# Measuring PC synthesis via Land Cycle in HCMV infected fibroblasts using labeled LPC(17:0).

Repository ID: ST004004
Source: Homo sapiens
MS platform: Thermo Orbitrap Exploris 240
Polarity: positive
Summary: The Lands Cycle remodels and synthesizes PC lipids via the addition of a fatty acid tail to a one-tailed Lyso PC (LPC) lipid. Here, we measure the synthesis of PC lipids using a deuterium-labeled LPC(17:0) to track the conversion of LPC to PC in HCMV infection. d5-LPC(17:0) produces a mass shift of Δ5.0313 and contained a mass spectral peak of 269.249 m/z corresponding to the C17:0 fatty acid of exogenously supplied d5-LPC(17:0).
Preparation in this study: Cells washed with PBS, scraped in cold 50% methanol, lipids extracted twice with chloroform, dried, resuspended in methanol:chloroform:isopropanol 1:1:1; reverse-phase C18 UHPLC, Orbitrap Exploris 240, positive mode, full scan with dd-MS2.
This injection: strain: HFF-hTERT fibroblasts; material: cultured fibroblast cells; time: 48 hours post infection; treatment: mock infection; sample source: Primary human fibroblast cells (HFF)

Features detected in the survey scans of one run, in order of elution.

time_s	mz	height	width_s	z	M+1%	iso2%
309	688.1996	6.7e4	34	-	-	-
309	535.9022	6.3e4	5	-	-	-
309	687.5449	5.1e4	5	-	-	-
310	257.2476	4.5e5	7	1	17	-
310	664.4549	3.1e5	19	1	42	-
310	357.2806	2.3e5	9	1	23	-
310	423.2691	2.2e5	8	-	-	-
310	373.3109	2.0e5	7	-	-	-
310	251.0468	1.9e5	11	-	-	-
310	378.2664	1.7e5	8	-	-	-
310	458.4010	1.6e5	8	-	-	-
310	348.3110	1.4e5	7	1	33	-
310	508.3398	1.1e5	6	-	-	-
310	391.2034	9.7e4	6	-	-	-
310	416.3541	9.2e4	6	-	-	-
310	502.4095	5.6e4	10	-	-	-
310	535.3969	6.5e5	13	1	35	7
310	401.2445	4.5e5	8	1	20	-
310	239.2370	2.9e5	7	-	-	-
310	397.3313	1.8e5	13	-	-	-
310	422.2731	1.2e5	6	-	-	-
310	421.3096	1.1e5	8	-	-	-
310	709.5398	1.1e5	6	-	-	-
310	483.2241	1.1e5	8	-	-	-
310	441.2801	9.4e4	6	-	-	-
310	691.5289	8.8e4	6	-	-	-
310	713.5116	6.9e4	6	-	-	-
310	395.2366	6.6e4	6	-	-	-
310	490.2281	6.3e4	17	-	-	-
310	396.2769	6.0e4	8	-	-	-
310	433.4082	5.8e4	8	-	-	-
310	221.2264	5.7e4	6	-	-	-
310	537.5353	5.3e4	5	-	-	-
311	379.2625	5.2e5	8	1	24	-
311	397.2732	1.8e5	8	1	34	-
311	369.2401	1.5e5	8	-	-	-
311	572.4884	1.3e5	12	1	34	-
311	400.2482	1.2e5	8	-	-	-
311	686.5413	1.1e5	6	-	-	-
311	686.5734	9.3e4	6	1	39	-
311	513.3870	6.8e4	4	-	-	-
311	469.2196	6.3e4	20	-	-	-
311	340.3939	5.4e4	8	-	-	-
312	683.5433	5.2e5	6	1	51	12
312	680.4499	3.4e5	8	1	53	-
312	415.2368	2.3e5	8	1	21	-
312	437.2186	9.5e4	8	-	-	-
312	505.2058	9.1e4	7	-	-	-
312	268.2635	7.8e4	8	-	-	-
312	221.1172	7.7e4	6	-	-	-
312	377.2153	7.6e4	56	-	-	-
312	424.2732	5.9e4	6	-	-	-
312	719.5338	5.7e4	5	-	-	-
312	592.3974	5.6e4	10	-	-	-
312	488.2621	4.8e4	5	-	-	-
312	304.2611	1.9e5	9	-	-	-
312	388.3229	1.2e5	7	1	33	-
312	421.2537	1.1e5	7	-	-	-
312	546.3538	1.0e5	10	-	-	-
312	393.2782	8.4e4	8	-	-	-
312	341.2687	7.9e4	12	-	-	-
312	418.3143	7.3e4	7	-	-	-
312	356.2845	5.7e4	8	-	-	-
312	240.2403	5.4e4	7	-	-	-
313	770.6668	1.8e5	6	1	59	-
313	708.4815	1.8e5	9	-	-	-
313	432.4047	1.8e5	8	-	-	-
313	705.4898	1.2e5	10	1	38	-
313	642.5148	1.2e5	6	1	39	-
313	682.4659	1.1e5	11	1	47	-
313	273.0910	8.6e4	6	-	-	-
313	459.4044	6.5e4	6	-	-	-
313	710.5430	4.8e4	4	-	-	-
314	702.4706	8.0e4	14	1	43	-
314	347.3156	7.2e4	7	-	-	-
314	513.4148	5.2e4	7	-	-	-
314	467.2763	4.9e4	8	-	-	-
314	684.3968	6.5e4	8	-	-	-
315	704.4863	2.7e5	9	-	-	-
315	550.3866	1.2e5	11	1	42	-
315	598.4890	1.1e5	5	1	33	-
315	240.2686	7.7e4	8	-	-	-
315	709.4849	7.1e4	12	-	-	-
315	283.2752	5.6e4	9	-	-	-
317	548.4264	7.5e4	5	-	-	-
317	534.3553	6.7e4	8	-	-	-
318	706.4659	2.6e5	7	1	38	-
318	265.2525	2.5e5	13	1	22	-
318	554.4625	9.9e4	6	1	39	-
318	703.5386	8.4e4	11	-	-	-
319	357.3000	4.7e5	7	1	24	4
319	725.5213	9.7e4	4	2	88	-
319	343.1694	9.1e4	11	1	35	-
319	303.2893	8.8e4	7	-	-	-
319	400.3226	6.8e4	6	1	41	-
319	748.0360	4.9e4	4	2	67	-
319	696.4813	4.0e5	7	1	36	10
319	339.2894	2.8e5	7	1	22	-
319	247.2420	7.0e4	13	-	-	-
319	374.2906	5.1e4	6	-	-	-
320	270.2792	2.7e5	8	1	17	-
320	703.5081	1.2e5	5	2	75	-
321	413.3238	4.8e5	6	1	24	-
321	405.2781	7.2e4	7	-	-	-
321	374.3265	7.2e4	7	-	-	-
321	510.4364	7.5e4	6	1	41	-
321	633.4336	6.1e4	6	-	-	-
322	391.3420	2.1e5	6	1	26	-
322	681.4951	1.5e5	4	2	97	-
322	679.4741	1.4e5	11	-	-	-
322	577.4473	9.7e4	5	2	71	-
322	408.3684	7.1e4	9	-	-	-
322	543.4175	9.3e4	6	1	38	-
322	538.3869	7.1e4	8	1	48	-
322	303.2318	5.7e4	8	-	-	-
323	659.4815	2.4e5	4	2	66	-
323	690.4707	1.8e5	13	1	40	-
323	466.3292	9.1e4	7	-	-	-
323	622.5154	7.5e4	7	-	-	-
323	297.2788	6.3e4	8	-	-	-
323	439.3199	5.9e4	6	-	-	-
323	223.0637	5.5e4	21	-	-	-
323	606.4131	5.2e4	9	1	39	-
324	383.3134	9.0e4	5	-	-	-
324	637.4685	2.5e5	4	2	88	-
324	473.4313	1.1e5	6	1	30	-
324	628.1951	1.1e5	6	1	41	31
324	699.4965	1.0e5	7	1	54	-
324	445.4001	9.7e4	5	-	-	-
324	228.1958	8.3e4	6	-	-	-
324	430.3638	5.7e4	4	-	-	-
325	722.4970	3.7e5	7	1	50	-
325	606.4684	1.9e5	6	2	96	-
325	408.3085	1.4e5	5	1	23	-
325	378.3092	1.3e5	6	-	-	-
325	356.3272	1.2e5	6	1	20	-
325	594.4133	7.8e4	8	1	35	-
325	466.4102	7.0e4	6	-	-	-
325	351.2871	5.9e4	6	-	-	-
326	367.2820	3.3e5	6	1	29	-
326	615.4554	3.1e5	4	2	67	-
326	345.2999	1.5e5	6	1	27	-
326	325.2114	9.9e4	7	-	-	-
326	702.4710	7.3e4	7	1	35	-
326	560.3710	5.6e4	6	-	-	-
327	327.2894	1.9e5	7	1	23	-
327	419.2364	1.4e5	5	-	-	-
327	616.4606	8.9e4	6	-	-	-
327	518.4051	7.3e4	6	-	-	-
327	417.3576	5.7e4	4	-	-	-
327	319.1944	5.1e4	6	-	-	-
327	593.4423	3.9e5	3	2	60	-
327	398.3630	2.5e5	23	-	-	-
327	439.3395	1.3e5	6	1	29	-
327	420.2399	7.2e4	4	-	-	-
327	508.3763	6.7e4	13	-	-	-
327	483.3674	6.3e4	6	-	-	-
328	571.4292	3.7e5	4	2	53	-
328	635.4892	2.2e5	4	2	89	-
328	450.3790	1.6e5	6	1	27	-
328	523.3606	8.4e4	7	-	-	-
328	433.3522	7.3e4	5	-	-	-
329	534.4729	8.3e4	5	1	35	-
329	651.5677	5.6e4	8	-	-	-
329	415.3419	4.0e5	5	1	24	-
329	481.3305	7.4e4	6	-	-	-
329	441.3360	5.7e4	9	-	-	-
329	361.3314	5.0e4	8	-	-	-
330	298.3104	6.3e4	7	-	-	-
331	549.4158	2.4e5	4	2	62	-
331	296.2949	1.6e5	6	1	17	-
331	710.4971	1.0e5	9	1	48	-
331	479.3199	5.6e4	7	-	-	-
331	620.4285	1.5e5	11	1	39	-
331	715.5282	1.1e5	8	1	52	-
331	473.4311	9.3e4	5	-	-	-
331	706.5014	7.7e4	17	-	-	-
331	1036.7712	6.3e4	3	-	-	-
332	664.5102	2.4e5	5	2	72	-
332	309.2787	1.3e5	6	-	-	-
332	395.2260	8.6e4	50	-	-	-
332	417.3365	7.4e4	7	-	-	-
332	434.1697	7.3e4	5	-	-	-
332	337.2713	7.0e4	5	-	-	-
333	339.2869	6.0e5	6	1	21	-
333	527.4026	1.6e5	6	2	52	-
333	317.3050	1.8e5	5	1	33	-
333	283.2632	1.2e5	17	-	-	-
333	734.4976	9.2e4	4	-	-	-
333	992.7454	8.6e4	4	-	-	-
333	536.3704	7.3e4	3	-	-	-
333	814.6250	6.3e4	3	-	-	-
333	476.4308	4.8e4	4	-	-	-
334	505.3897	1.8e5	4	2	54	-
334	694.6177	5.4e4	4	-	-	-
334	693.5304	3.5e5	4	2	82	-
334	441.2982	1.1e5	14	-	-	-
334	528.4093	9.5e4	8	-	-	-
334	427.1726	6.4e4	71	-	-	-
334	226.2530	5.1e4	3	-	-	-
